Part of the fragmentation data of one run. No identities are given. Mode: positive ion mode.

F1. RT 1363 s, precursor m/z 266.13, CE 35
++, 5–20 %	182.11; 196.18; 223.23; 225.07; 237.17; 249.13; 252.33; 266.16
+++, 20–50 %	210.25; 238.22; 248.23; 251.27
++++, > 50 %	195.12; 224.18

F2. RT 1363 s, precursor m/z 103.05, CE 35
+, ≤ 5 %	60.87; 71.97; 82.58; 91.52; 99.85
++++, > 50 %	60.03; 81.85; 90.77

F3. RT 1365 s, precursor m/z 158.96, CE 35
+, ≤ 5 %	101.04; 112.97; 114.20; 131.10; 137.96; 138.62
++, 5–20 %	91.02; 107.00; 114.99; 116.93; 118.05; 129.02; 147.47
++++, > 50 %	96.91

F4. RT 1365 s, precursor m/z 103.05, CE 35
+, ≤ 5 %	82.53; 91.39; 99.59
++++, > 50 %	60.03; 81.82; 90.72

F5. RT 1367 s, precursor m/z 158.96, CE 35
+, ≤ 5 %	116.18; 128.86; 137.41; 138.24; 140.34; 141.07; 147.56
++, 5–20 %	90.91; 114.98; 117.93; 146.56
+++, 20–50 %	96.92; 106.87
++++, > 50 %	116.97

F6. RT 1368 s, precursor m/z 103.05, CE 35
+, ≤ 5 %	82.58; 85.14; 91.57; 99.69
++++, > 50 %	59.95; 81.82; 90.74

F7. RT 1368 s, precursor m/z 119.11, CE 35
+, ≤ 5 %	96.60; 97.32; 104.85; 105.59
++, 5–20 %	99.07; 108.03; 116.28
+++, 20–50 %	59.91; 91.10; 119.02
++++, > 50 %	68.95; 98.37; 107.31; 110.06

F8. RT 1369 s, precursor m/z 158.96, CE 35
+, ≤ 5 %	113.98; 116.03; 128.91; 137.35; 141.03; 147.47
++, 5–20 %	90.94; 114.92; 117.95; 138.26; 146.42
+++, 20–50 %	96.93; 106.94
++++, > 50 %	116.97

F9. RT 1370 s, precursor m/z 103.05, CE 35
+, ≤ 5 %	60.75; 82.62; 91.51; 93.46; 99.58
++++, > 50 %	59.90; 81.81; 90.73

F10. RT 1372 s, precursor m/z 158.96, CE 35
+, ≤ 5 %	91.00; 116.03; 128.95; 138.30; 139.30; 141.08; 147.29
++, 5–20 %	114.96; 117.90; 137.45; 146.35
+++, 20–50 %	96.96; 106.90
++++, > 50 %	116.93

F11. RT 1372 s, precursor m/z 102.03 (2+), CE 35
+, ≤ 5 %	58.95; 82.59; 85.02; 91.44; 99.33; 110.82; 111.64; 120.89
++++, > 50 %	59.95; 81.84; 90.69

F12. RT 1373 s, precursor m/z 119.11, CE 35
+, ≤ 5 %	104.20; 105.18
++, 5–20 %	59.99; 99.09; 101.00; 106.13; 108.00; 116.06
+++, 20–50 %	90.91; 118.81
++++, > 50 %	69.08; 98.42; 107.22; 110.00

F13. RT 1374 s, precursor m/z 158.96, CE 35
+, ≤ 5 %	91.06; 114.02; 116.12; 128.88; 141.10; 146.41; 147.33
++, 5–20 %	114.91; 117.97; 137.57; 138.69
+++, 20–50 %	96.91
++++, > 50 %	106.97; 116.95

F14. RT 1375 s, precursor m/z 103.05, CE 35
+, ≤ 5 %	59.04; 82.57; 91.42; 99.74
++++, > 50 %	59.98; 81.80; 90.76

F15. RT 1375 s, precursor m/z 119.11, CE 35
+, ≤ 5 %	86.96; 105.01; 105.82; 112.39
++, 5–20 %	101.14; 110.89; 116.32
+++, 20–50 %	59.95; 68.93; 90.96; 119.01
++++, > 50 %	98.35; 107.35; 109.98

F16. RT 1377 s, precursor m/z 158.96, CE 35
+, ≤ 5 %	114.06; 115.93; 128.89; 138.64; 141.08; 146.23; 147.31
++, 5–20 %	91.03; 114.91; 118.03; 137.61
+++, 20–50 %	96.91; 106.97
++++, > 50 %	116.95

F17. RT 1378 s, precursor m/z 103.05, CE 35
+, ≤ 5 %	82.56; 99.52
++++, > 50 %	60.02; 81.80; 90.73

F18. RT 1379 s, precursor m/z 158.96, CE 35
+, ≤ 5 %	90.91; 97.91; 114.03; 128.97; 138.25; 141.06; 146.55; 147.33
++, 5–20 %	115.00; 118.01; 137.44
+++, 20–50 %	97.01; 106.95
++++, > 50 %	116.93

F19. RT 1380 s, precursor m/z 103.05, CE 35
+, ≤ 5 %	82.51; 91.47; 99.65
++++, > 50 %	59.97; 81.85; 90.76

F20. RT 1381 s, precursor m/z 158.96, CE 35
+, ≤ 5 %	114.03; 128.96; 141.03; 147.58
++, 5–20 %	90.95; 114.91; 116.17; 117.89; 137.37; 138.32; 146.60
+++, 20–50 %	96.90
++++, > 50 %	106.90; 116.96

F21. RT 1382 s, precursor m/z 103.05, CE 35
+, ≤ 5 %	99.62
++++, > 50 %	59.96; 81.82; 90.78

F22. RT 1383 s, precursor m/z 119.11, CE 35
+, ≤ 5 %	73.02; 100.75; 104.46; 107.97; 116.37
++, 5–20 %	99.08; 115.73
+++, 20–50 %	60.03; 91.01; 118.92
++++, > 50 %	69.01; 98.38; 107.36; 110.07

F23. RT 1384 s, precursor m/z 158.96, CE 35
+, ≤ 5 %	90.96; 116.25; 128.91; 138.36; 139.96; 140.99; 146.13; 147.23
++, 5–20 %	114.95; 117.97; 137.45
+++, 20–50 %	96.92; 106.96
++++, > 50 %	116.93

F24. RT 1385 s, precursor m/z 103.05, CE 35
+, ≤ 5 %	82.49; 99.78
++++, > 50 %	59.97; 81.81; 90.74

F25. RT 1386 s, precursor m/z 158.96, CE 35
+, ≤ 5 %	90.95; 114.02; 116.03; 128.98; 138.30; 141.05; 146.28; 147.19
++, 5–20 %	115.03; 117.96; 137.34
+++, 20–50 %	96.93; 106.91
++++, > 50 %	116.93

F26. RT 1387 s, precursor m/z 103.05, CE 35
+, ≤ 5 %	75.09; 82.65; 91.55; 99.29
++++, > 50 %	59.94; 81.83; 90.73

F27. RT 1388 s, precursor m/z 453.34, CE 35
+, ≤ 5 %	209.22; 228.29; 340.43; 341.37
++, 5–20 %	323.40
+++, 20–50 %	322.39; 436.43
++++, > 50 %	435.39

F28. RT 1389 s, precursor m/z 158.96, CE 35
+, ≤ 5 %	100.85; 106.97; 113.00; 114.16; 131.03; 138.01; 138.62
++, 5–20 %	90.98; 114.94; 116.90; 117.95; 128.93; 147.09
++++, > 50 %	97.00

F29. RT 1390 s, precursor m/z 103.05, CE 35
+, ≤ 5 %	86.10; 91.75; 99.18; 99.86
+++, 20–50 %	81.44
++++, > 50 %	60.05; 82.07; 90.78

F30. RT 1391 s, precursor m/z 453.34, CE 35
+, ≤ 5 %	209.22; 228.23; 323.37; 340.38; 341.44
+++, 20–50 %	322.33; 436.40
++++, > 50 %	435.40

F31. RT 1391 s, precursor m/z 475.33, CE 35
+, ≤ 5 %	267.25; 317.11; 344.44; 345.45; 380.46; 433.43; 439.53; 473.60
++, 5–20 %	249.21; 363.29
+++, 20–50 %	362.35; 458.39; 475.47
++++, > 50 %	457.39

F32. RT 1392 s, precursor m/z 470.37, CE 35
+, ≤ 5 %	248.31; 323.25; 324.45; 339.10; 385.06; 399.32; 411.30; 429.52; 434.60; 441.16
++, 5–20 %	424.17; 435.54; 451.97
++++, > 50 %	453.44

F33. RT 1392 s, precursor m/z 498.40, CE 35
++++, > 50 %	453.42

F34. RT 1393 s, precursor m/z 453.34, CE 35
+, ≤ 5 %	209.19; 228.32; 323.36; 340.33; 341.40
+++, 20–50 %	322.36; 436.44
++++, > 50 %	435.39

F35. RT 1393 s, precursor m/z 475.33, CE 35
+, ≤ 5 %	250.16; 317.13; 344.41; 380.49; 433.39; 439.38
++, 5–20 %	249.15; 361.38; 363.37
+++, 20–50 %	362.39; 458.53; 475.46
++++, > 50 %	457.49

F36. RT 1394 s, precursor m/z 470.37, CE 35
+, ≤ 5 %	179.10; 306.31; 317.14; 324.93; 384.98; 400.32; 407.20; 413.07; 424.19; 425.04; 452.00
++, 5–20 %	435.43
++++, > 50 %	453.49

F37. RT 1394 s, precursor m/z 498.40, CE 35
++++, > 50 %	453.45

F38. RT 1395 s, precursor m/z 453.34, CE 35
+, ≤ 5 %	209.23; 228.25; 323.36; 340.42; 341.42
+++, 20–50 %	322.41; 436.41
++++, > 50 %	435.45

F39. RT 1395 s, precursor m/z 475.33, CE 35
+, ≤ 5 %	248.47; 320.30; 345.42; 380.40; 433.53; 473.60
++, 5–20 %	249.27; 344.37; 361.53; 363.49
+++, 20–50 %	362.41; 458.52; 475.43
++++, > 50 %	457.40

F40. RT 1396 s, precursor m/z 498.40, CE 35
++++, > 50 %	453.41

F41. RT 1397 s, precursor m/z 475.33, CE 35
+, ≤ 5 %	248.25; 250.34; 267.35; 344.37; 361.68; 380.45; 433.46; 439.43
++, 5–20 %	249.29; 363.46
+++, 20–50 %	362.36; 458.45; 475.45
++++, > 50 %	457.42

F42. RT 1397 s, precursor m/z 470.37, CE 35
+, ≤ 5 %	327.30; 350.72; 382.39; 384.99; 391.11; 407.17; 425.10; 426.98; 434.73; 435.54; 441.94; 452.03
++++, > 50 %	453.51

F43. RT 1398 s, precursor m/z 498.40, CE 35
++++, > 50 %	453.42

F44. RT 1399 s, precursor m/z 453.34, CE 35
+, ≤ 5 %	209.19; 228.33; 323.27; 340.33; 341.30
+++, 20–50 %	322.40; 436.42
++++, > 50 %	435.39

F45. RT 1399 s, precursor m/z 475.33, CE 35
+, ≤ 5 %	250.19; 267.37; 317.19; 344.32; 361.48; 380.51; 433.46; 439.49
++, 5–20 %	249.14; 363.40; 458.52
+++, 20–50 %	362.37; 475.56
++++, > 50 %	457.52

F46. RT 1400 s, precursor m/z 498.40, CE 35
+, ≤ 5 %	413.96
++, 5–20 %	452.91
++++, > 50 %	453.57

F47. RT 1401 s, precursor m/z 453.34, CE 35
+, ≤ 5 %	209.29; 228.32; 323.35; 340.37; 341.37
+++, 20–50 %	322.36; 436.44
++++, > 50 %	435.43

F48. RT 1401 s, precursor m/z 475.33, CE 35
+, ≤ 5 %	317.22; 334.82; 344.48; 345.45; 378.55; 380.43; 433.40; 439.44
++, 5–20 %	249.28; 363.36
+++, 20–50 %	362.33; 458.44; 475.43
++++, > 50 %	457.45

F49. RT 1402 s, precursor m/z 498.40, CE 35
+, ≤ 5 %	413.09; 413.98; 435.58; 449.75; 457.28; 462.06; 474.31; 479.92; 480.89
++++, > 50 %	453.37

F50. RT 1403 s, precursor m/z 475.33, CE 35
+, ≤ 5 %	334.72; 344.47; 361.39; 380.26; 433.67; 439.36; 440.40
++, 5–20 %	249.24; 317.20; 363.36
+++, 20–50 %	362.35; 458.38; 475.48
++++, > 50 %	457.44

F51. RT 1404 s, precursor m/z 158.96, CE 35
+, ≤ 5 %	100.95; 107.06; 114.34; 131.10; 141.15
++, 5–20 %	90.91; 113.09; 114.95; 116.94; 117.97; 128.92; 138.24; 147.32
++++, > 50 %	96.94

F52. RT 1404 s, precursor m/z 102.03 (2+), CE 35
+, ≤ 5 %	82.54; 91.50; 99.44; 110.46; 111.66
++++, > 50 %	59.92; 81.82; 90.68

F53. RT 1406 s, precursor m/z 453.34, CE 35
+, ≤ 5 %	209.26; 228.26; 323.33; 340.43; 341.48
+++, 20–50 %	322.33; 436.41
++++, > 50 %	435.40

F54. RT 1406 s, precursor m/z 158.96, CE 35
+, ≤ 5 %	100.98; 114.03; 131.00; 146.91
++, 5–20 %	90.99; 106.95; 112.95; 115.04; 116.92; 117.98; 128.95; 138.32; 147.55
++++, > 50 %	96.90

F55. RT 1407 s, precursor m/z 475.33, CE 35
+, ≤ 5 %	429.04; 430.09
++, 5–20 %	249.17; 334.82; 344.44; 361.48; 363.38; 390.00; 439.20
+++, 20–50 %	317.25; 362.43; 458.60; 475.52
++++, > 50 %	457.47

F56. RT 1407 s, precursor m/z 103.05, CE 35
+, ≤ 5 %	82.56; 91.61; 99.74
++, 5–20 %	90.16
++++, > 50 %	59.91; 81.80; 90.84

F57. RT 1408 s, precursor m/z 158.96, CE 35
+, ≤ 5 %	90.98; 98.01; 114.09; 128.92; 138.68; 141.12; 146.28; 147.21
++, 5–20 %	115.02; 117.92; 137.59
+++, 20–50 %	96.94; 107.00
++++, > 50 %	116.91

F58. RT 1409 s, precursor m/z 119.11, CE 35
++, 5–20 %	59.99; 89.62; 96.56; 99.07; 105.12; 108.02; 113.78; 116.24
+++, 20–50 %	69.09; 90.99; 118.83
++++, > 50 %	98.43; 107.29; 110.01

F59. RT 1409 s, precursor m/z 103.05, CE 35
+, ≤ 5 %	82.44; 99.51; 102.67
++++, > 50 %	60.02; 81.81; 90.71

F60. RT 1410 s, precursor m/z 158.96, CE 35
+, ≤ 5 %	112.97; 114.16; 128.92; 147.36
++, 5–20 %	90.95; 114.96; 116.29; 118.01; 137.35; 138.34; 146.55
+++, 20–50 %	97.02
++++, > 50 %	106.97; 116.93

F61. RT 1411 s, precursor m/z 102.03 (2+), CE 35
+, ≤ 5 %	82.61; 99.43; 102.35; 110.94; 131.04
++, 5–20 %	90.38
+++, 20–50 %	90.99
++++, > 50 %	59.95; 81.81

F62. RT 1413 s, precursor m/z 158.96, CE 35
+, ≤ 5 %	90.90; 116.04; 128.89; 139.93; 146.09; 146.82; 147.54
++, 5–20 %	114.93; 117.88; 137.39; 138.41
+++, 20–50 %	96.93; 106.95
++++, > 50 %	116.93

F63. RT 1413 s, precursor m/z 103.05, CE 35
+, ≤ 5 %	99.66
++++, > 50 %	59.93; 81.81; 90.69

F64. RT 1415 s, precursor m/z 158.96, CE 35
+, ≤ 5 %	91.00; 113.98; 116.02; 118.04; 129.08; 138.64; 141.04
++, 5–20 %	114.88; 137.59; 146.30; 147.22
+++, 20–50 %	96.92
++++, > 50 %	106.97; 117.00

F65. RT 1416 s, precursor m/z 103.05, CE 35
+, ≤ 5 %	82.54; 91.53; 99.33
++++, > 50 %	60.03; 81.81; 90.76

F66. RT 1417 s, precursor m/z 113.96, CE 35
++, 5–20 %	72.06; 72.91; 82.03; 84.81; 85.96; 95.99; 96.91; 99.01; 104.50; 105.16; 111.08
+++, 20–50 %	101.77; 102.51
++++, > 50 %	93.36

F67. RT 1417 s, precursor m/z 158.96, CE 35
+, ≤ 5 %	91.00; 114.06; 115.99; 128.97; 138.42; 141.06; 147.61
++, 5–20 %	114.93; 118.03; 137.53; 146.44
+++, 20–50 %	96.94; 106.91
++++, > 50 %	116.97

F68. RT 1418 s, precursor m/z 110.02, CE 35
+, ≤ 5 %	110.05
+++, 20–50 %	98.42
++++, > 50 %	89.58

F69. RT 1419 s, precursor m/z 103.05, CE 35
+, ≤ 5 %	60.94; 75.14; 82.49; 91.45; 99.41
++++, > 50 %	59.95; 81.83; 90.73

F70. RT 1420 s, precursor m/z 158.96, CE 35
+, ≤ 5 %	90.99; 112.87; 129.07; 138.39; 141.14; 145.85; 146.58; 147.51
++, 5–20 %	114.96; 117.96; 137.32
+++, 20–50 %	96.93; 106.94
++++, > 50 %	116.91

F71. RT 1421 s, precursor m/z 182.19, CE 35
+, ≤ 5 %	123.12; 136.13; 139.40; 176.99
++, 5–20 %	83.06; 140.16; 161.20; 164.14; 165.03; 170.20; 182.13
+++, 20–50 %	158.93
++++, > 50 %	100.05; 140.93

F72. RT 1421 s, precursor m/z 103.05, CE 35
+, ≤ 5 %	82.69; 99.42; 102.72
++++, > 50 %	59.88; 81.82; 90.68

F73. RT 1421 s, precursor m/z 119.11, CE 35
+, ≤ 5 %	96.39; 116.31
++, 5–20 %	59.99; 90.13; 97.19; 99.14; 104.52; 107.99
+++, 20–50 %	91.01; 119.04
++++, > 50 %	68.90; 98.45; 107.35; 109.99

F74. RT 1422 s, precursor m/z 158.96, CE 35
+, ≤ 5 %	90.92; 114.03; 128.94; 138.34; 141.05; 147.25
++, 5–20 %	114.94; 116.18; 118.02; 137.41; 146.31
+++, 20–50 %	96.89
++++, > 50 %	107.01; 116.96

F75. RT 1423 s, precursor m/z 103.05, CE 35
+, ≤ 5 %	91.59; 99.34; 100.02
++++, > 50 %	59.91; 81.84; 90.63

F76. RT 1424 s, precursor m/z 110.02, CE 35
+, ≤ 5 %	96.52
+++, 20–50 %	98.45
++++, > 50 %	89.58

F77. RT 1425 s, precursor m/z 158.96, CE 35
+, ≤ 5 %	90.91; 114.01; 116.10; 128.89; 137.34; 138.25; 141.08; 146.72; 147.72
++, 5–20 %	114.96; 118.01
+++, 20–50 %	96.88
++++, > 50 %	106.93; 116.95

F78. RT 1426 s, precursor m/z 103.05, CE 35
+, ≤ 5 %	99.67
++++, > 50 %	59.95; 81.83; 90.73

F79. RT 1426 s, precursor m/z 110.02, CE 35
+, ≤ 5 %	87.48; 96.38; 109.99
++++, > 50 %	89.43; 98.39

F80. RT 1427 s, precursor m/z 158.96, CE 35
+, ≤ 5 %	91.01; 114.06; 116.06; 128.95; 138.67; 141.11; 147.21
++, 5–20 %	115.00; 117.94; 137.61; 146.36
+++, 20–50 %	96.95; 106.97
++++, > 50 %	116.91

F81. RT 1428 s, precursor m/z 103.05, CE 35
+, ≤ 5 %	61.00; 93.91; 99.09; 99.85
++, 5–20 %	90.32
+++, 20–50 %	90.94
++++, > 50 %	60.03; 81.86

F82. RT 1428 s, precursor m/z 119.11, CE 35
+, ≤ 5 %	59.44; 88.26; 100.97; 105.87
++, 5–20 %	99.02; 108.07; 116.04
+++, 20–50 %	60.09; 91.06; 118.91
++++, > 50 %	68.96; 98.36; 107.18; 109.89

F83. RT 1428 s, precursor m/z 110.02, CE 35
+, ≤ 5 %	87.49; 96.38; 110.03
++++, > 50 %	89.55; 98.37

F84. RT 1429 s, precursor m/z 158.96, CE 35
+, ≤ 5 %	90.91; 114.01; 128.96; 138.32; 141.01; 147.28; 155.40
++, 5–20 %	114.96; 117.96; 137.25; 146.34
+++, 20–50 %	96.89; 106.91
++++, > 50 %	116.90

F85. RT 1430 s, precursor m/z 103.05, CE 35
+, ≤ 5 %	91.61; 99.73
++, 5–20 %	82.51
++++, > 50 %	59.93; 81.80; 90.69

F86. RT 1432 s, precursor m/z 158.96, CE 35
+, ≤ 5 %	91.04; 114.00; 116.05; 128.97; 138.29; 141.11; 146.33; 147.25
++, 5–20 %	114.98; 117.94; 137.38
+++, 20–50 %	96.92; 106.95
++++, > 50 %	116.94

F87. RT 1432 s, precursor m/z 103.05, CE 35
+, ≤ 5 %	82.49; 99.96
++++, > 50 %	59.97; 81.84; 90.69

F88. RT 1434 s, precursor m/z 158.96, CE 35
+, ≤ 5 %	113.99; 116.05; 128.95; 138.79; 141.08; 146.61; 147.61
++, 5–20 %	91.01; 114.99; 117.97; 137.66
+++, 20–50 %	97.00; 106.99
++++, > 50 %	116.95

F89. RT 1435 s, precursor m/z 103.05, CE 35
+, ≤ 5 %	82.56; 91.60; 99.09; 99.71
++++, > 50 %	59.97; 81.82; 90.72

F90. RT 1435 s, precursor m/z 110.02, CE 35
+, ≤ 5 %	87.51; 96.41; 110.01
+++, 20–50 %	98.38
++++, > 50 %	89.57

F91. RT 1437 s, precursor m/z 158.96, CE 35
+, ≤ 5 %	107.02; 108.07; 114.26; 131.09; 137.90; 141.15; 146.92
++, 5–20 %	90.99; 113.01; 114.97; 116.95; 117.99; 128.93
++++, > 50 %	96.97

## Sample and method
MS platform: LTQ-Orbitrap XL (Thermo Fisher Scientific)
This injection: blank or medium control
Dataset: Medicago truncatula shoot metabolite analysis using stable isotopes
